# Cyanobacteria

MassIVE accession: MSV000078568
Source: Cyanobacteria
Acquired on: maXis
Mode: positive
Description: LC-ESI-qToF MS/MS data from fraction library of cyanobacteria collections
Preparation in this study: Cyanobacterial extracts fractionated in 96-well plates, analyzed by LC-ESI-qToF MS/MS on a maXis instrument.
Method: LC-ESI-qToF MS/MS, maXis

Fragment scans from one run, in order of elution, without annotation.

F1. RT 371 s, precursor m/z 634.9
m/z 634.9/0.10 633.2/0.16 620.7/0.11 566.9/0.15 498.9/0.26 431.9/0.12 430.9/0.35 363.9/0.19 362.9/0.63 294.9/0.15 258.3/0.11 227.0/1.00 184.9/0.09 159.0/0.59

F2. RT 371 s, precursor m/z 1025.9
m/z 1025.8/0.12 996.7/0.10 873.3/0.10 855.8/0.12 751.1/0.12 636.9/0.09 584.9/0.10 495.6/0.24 494.6/1.00 430.9/0.18 375.3/0.13 228.0/0.15 227.0/0.26 159.0/0.10

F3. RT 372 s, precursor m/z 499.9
m/z 497.6/0.18 496.8/0.08 496.6/0.28 495.6/0.11 494.0/0.07 468.3/0.08 467.3/0.07 444.0/0.07 362.9/0.17 294.9/0.13 228.0/0.19 227.0/1.00 159.0/0.10 91.0/0.07

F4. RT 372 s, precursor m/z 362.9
m/z 363.3/0.05 363.2/0.11 361.2/0.07 360.3/0.05 346.3/0.06 287.3/0.06 227.0/1.00 200.9/0.07 175.0/0.05 160.0/0.07 159.0/0.99 140.1/0.05 133.0/0.05 130.1/0.05

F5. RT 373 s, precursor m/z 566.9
m/z 566.9/0.11 566.6/0.12 432.9/0.10 431.9/0.15 430.9/0.62 371.2/0.10 363.9/0.09 362.9/0.71 306.9/0.11 294.9/0.30 227.0/1.00 226.0/0.11 159.0/0.20 91.0/0.10

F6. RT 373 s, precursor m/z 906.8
m/z 904.6/0.19 903.6/0.17 770.9/0.17 702.9/0.19 634.9/0.13 566.9/0.19 521.2/0.13 519.2/0.13 498.9/0.24 494.6/0.13 430.9/0.24 362.9/0.25 227.0/1.00 159.0/0.28

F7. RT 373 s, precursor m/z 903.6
m/z 903.6/0.32 770.9/0.11 702.9/0.24 634.9/0.18 606.3/0.20 566.9/0.21 565.2/0.10 520.2/0.12 498.9/0.14 430.9/0.22 362.9/0.19 294.9/0.11 227.0/1.00 159.0/0.09

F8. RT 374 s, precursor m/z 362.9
m/z 363.2/0.04 363.2/0.05 361.2/0.04 361.1/0.06 314.2/0.04 286.3/0.07 250.2/0.05 227.0/1.00 161.0/0.07 160.0/0.04 159.0/0.68 157.5/0.04 146.1/0.06 110.1/0.05

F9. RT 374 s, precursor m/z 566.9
m/z 566.6/0.12 566.6/0.10 563.4/0.08 496.3/0.07 495.6/0.09 464.5/0.08 430.9/0.49 362.9/1.00 323.2/0.08 299.0/0.08 294.9/0.14 254.3/0.08 227.0/0.83 159.0/0.43

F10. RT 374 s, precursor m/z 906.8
m/z 904.6/0.18 903.6/0.16 838.8/0.17 770.9/0.28 702.9/0.26 606.3/0.20 566.3/0.18 538.3/0.21 520.3/0.14 460.2/0.14 430.9/0.27 362.9/0.38 227.0/1.00 159.0/0.17

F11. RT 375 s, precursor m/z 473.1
m/z 473.5/0.14 473.4/0.16 473.3/0.11 473.1/0.37 471.3/0.47 471.1/1.00 470.4/0.19 337.9/0.11 336.9/0.12 329.2/0.11 298.3/0.11 271.0/0.12 201.0/0.11 172.1/0.15

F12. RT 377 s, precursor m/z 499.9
m/z 497.8/0.11 497.6/0.27 496.6/0.37 457.1/0.06 430.9/0.09 362.9/0.26 320.9/0.06 294.9/0.10 271.9/0.06 228.0/0.15 227.0/1.00 184.9/0.08 159.0/0.26 133.8/0.06

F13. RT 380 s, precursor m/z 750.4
m/z 746.8/0.10 712.4/0.30 711.4/0.44 710.4/0.55 709.4/1.00 707.0/0.05 693.3/0.09 573.2/0.05 439.2/0.05 430.9/0.06 229.0/0.05 226.9/0.19 186.3/0.05 151.0/0.05

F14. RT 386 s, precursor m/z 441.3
m/z 441.3/1.00 439.6/0.04 439.5/0.40 439.3/0.03 439.1/0.04 438.5/0.38 374.2/0.03 372.2/0.05 371.2/0.17 330.2/0.05 329.3/0.02 329.2/0.04 315.2/0.03 288.1/0.03

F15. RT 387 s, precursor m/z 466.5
m/z 466.6/0.07 466.5/1.00 466.3/0.04 464.5/0.03 430.9/0.05 423.2/0.03 370.0/0.05 362.9/0.07 294.9/0.08 242.3/0.04 226.9/0.20 214.2/0.06 190.9/0.06 159.0/0.04

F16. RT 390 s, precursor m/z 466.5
m/z 466.5/1.00 466.3/0.07 464.5/0.12 464.3/0.07 430.9/0.07 332.9/0.07 329.2/0.07 273.2/0.08 271.0/0.08 239.4/0.07 227.0/0.14 159.0/0.12 140.1/0.06 107.0/0.06

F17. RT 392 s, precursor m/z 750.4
m/z 750.4/0.04 713.4/0.06 712.4/0.22 711.4/0.53 710.4/0.46 709.4/1.00

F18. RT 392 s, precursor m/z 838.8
m/z 800.3/0.11 769.5/0.12 702.9/0.28 634.9/0.21 568.9/0.09 566.9/0.39 505.3/0.08 498.9/0.11 430.9/0.39 362.9/0.20 294.9/0.28 228.0/0.11 227.0/1.00 159.0/0.31

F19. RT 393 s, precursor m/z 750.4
m/z 712.4/0.19 711.4/0.45 710.4/0.48 709.4/1.00 693.3/0.03

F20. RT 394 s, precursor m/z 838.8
m/z 838.6/0.13 802.4/0.08 702.9/0.28 634.9/0.17 632.9/0.09 566.9/0.44 498.9/0.14 430.9/0.32 362.9/0.21 362.8/0.10 311.2/0.10 294.9/0.09 227.0/1.00 159.0/0.19

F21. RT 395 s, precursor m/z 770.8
m/z 770.9/0.20 770.5/0.13 702.9/0.14 634.9/0.24 566.9/0.47 498.9/0.27 473.1/0.13 430.9/0.43 362.9/0.48 360.9/0.13 359.1/0.13 351.2/0.12 227.0/1.00 159.0/0.21

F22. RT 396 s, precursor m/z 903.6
m/z 903.6/0.09 770.9/0.20 703.9/0.08 702.9/0.13 634.9/0.14 625.3/0.10 606.3/0.11 566.9/0.11 520.2/0.09 498.9/0.18 430.9/0.30 362.9/0.22 227.0/1.00 218.9/0.12

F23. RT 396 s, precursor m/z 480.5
m/z 480.6/1.00 480.2/0.04 478.2/0.04 441.3/0.03 439.1/0.03 436.5/0.03 421.9/0.04 335.1/0.04 284.3/0.03 256.3/0.04 252.9/0.04 227.0/0.05 158.0/0.03 123.1/0.03

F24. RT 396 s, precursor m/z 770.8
m/z 770.9/0.07 634.9/0.13 568.9/0.06 566.9/0.29 499.9/0.06 498.9/0.31 474.1/0.06 473.1/0.09 434.9/0.06 430.9/0.22 362.9/0.31 296.0/0.06 227.0/1.00 159.0/0.16

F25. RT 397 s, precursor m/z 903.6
m/z 903.6/0.09 770.9/0.09 703.9/0.08 702.9/0.16 634.9/0.31 566.9/0.12 565.2/0.09 519.2/0.11 498.9/0.11 362.9/0.11 228.0/0.10 227.0/1.00 159.0/0.12 146.5/0.08

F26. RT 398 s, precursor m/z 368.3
m/z 368.5/0.09 368.4/0.45 368.4/1.00 328.4/0.10 327.3/0.19 326.3/0.54 309.3/0.09 308.3/0.23 302.0/0.08 301.2/0.13 298.3/0.08 283.3/0.07 282.3/0.69 251.3/0.07

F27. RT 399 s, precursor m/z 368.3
m/z 368.4/0.31 368.4/1.00 327.3/0.17 326.4/0.04 326.3/0.44 312.3/0.10 308.3/0.12 285.3/0.04 283.3/0.09 282.3/0.45 252.9/0.05 223.1/0.05 184.9/0.04 134.0/0.04

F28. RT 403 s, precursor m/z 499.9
m/z 497.6/0.25 497.3/0.13 496.6/0.42 430.9/0.08 419.6/0.08 362.9/0.25 297.3/0.06 294.9/0.10 230.9/0.06 229.0/0.08 228.0/0.19 227.0/1.00 160.0/0.13 159.0/0.22

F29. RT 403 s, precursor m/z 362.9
m/z 361.2/0.05 361.2/0.05 360.3/0.06 319.1/0.05 263.1/0.04 237.9/0.04 228.0/0.04 227.0/0.93 224.2/0.04 184.9/0.05 159.0/1.00 91.0/0.05 54.5/0.04 50.8/0.04

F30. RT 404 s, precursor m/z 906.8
m/z 904.6/0.13 770.8/0.32 702.9/0.21 636.9/0.09 634.9/0.30 625.3/0.14 566.9/0.15 498.9/0.14 494.6/0.13 472.9/0.10 430.9/0.18 362.9/0.17 294.9/0.10 227.0/1.00
